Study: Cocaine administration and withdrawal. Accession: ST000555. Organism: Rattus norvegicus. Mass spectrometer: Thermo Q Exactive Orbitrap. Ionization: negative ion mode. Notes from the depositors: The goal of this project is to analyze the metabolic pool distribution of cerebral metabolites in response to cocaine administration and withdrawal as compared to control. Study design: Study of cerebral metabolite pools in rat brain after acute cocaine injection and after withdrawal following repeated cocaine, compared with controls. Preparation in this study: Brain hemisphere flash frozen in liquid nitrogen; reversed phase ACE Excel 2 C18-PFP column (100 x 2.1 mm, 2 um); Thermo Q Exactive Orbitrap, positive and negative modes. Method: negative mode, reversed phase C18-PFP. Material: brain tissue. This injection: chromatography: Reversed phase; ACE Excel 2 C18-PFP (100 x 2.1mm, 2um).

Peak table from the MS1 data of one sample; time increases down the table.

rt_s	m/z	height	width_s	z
185	442.2	1.2e4	2	-
185	603.5	7.5e3	3	-
186	558.6	1.5e4	2	-
186	224.1	7.7e3	2	-
186	944.2	6.7e3	3	-
186	494.2	9.5e3	2	1
186	739.4	6.2e3	5	-
187	472.3	1.1e4	5	-
187	666.9	1.0e4	3	-
187	889.6	7.3e3	3	-
187	896.7	6.1e3	3	1
188	228.1	3.9e4	2	-
188	629.1	1.5e4	3	-
188	802.7	1.5e4	3	-
188	607.0	6.5e3	7	-
188	312.3	5.8e3	3	-
188	996.7	3.1e4	2	1
188	773.9	2.1e4	3	1
188	627.9	1.8e4	2	-
188	632.8	1.6e4	3	-
188	793.9	1.4e4	3	-
188	789.9	1.2e4	2	1
188	791.9	1.2e4	3	-
188	777.8	9.4e3	3	-
188	525.0	8.2e3	3	-
188	787.8	8.1e3	3	1
188	388.1	8.0e3	9	-
188	470.7	6.4e3	3	-
188	592.5	5.8e3	5	-
188	443.3	5.7e3	3	-
189	507.0	3.9e4	3	1
189	752.0	3.5e4	2	1
189	998.8	3.1e4	2	1
189	756.0	1.9e4	3	1
189	775.8	1.9e4	2	1
189	771.8	1.7e4	2	1
189	630.7	1.5e4	3	1
189	229.2	1.3e4	4	-
189	750.0	1.3e4	3	-
189	794.8	1.2e4	3	1
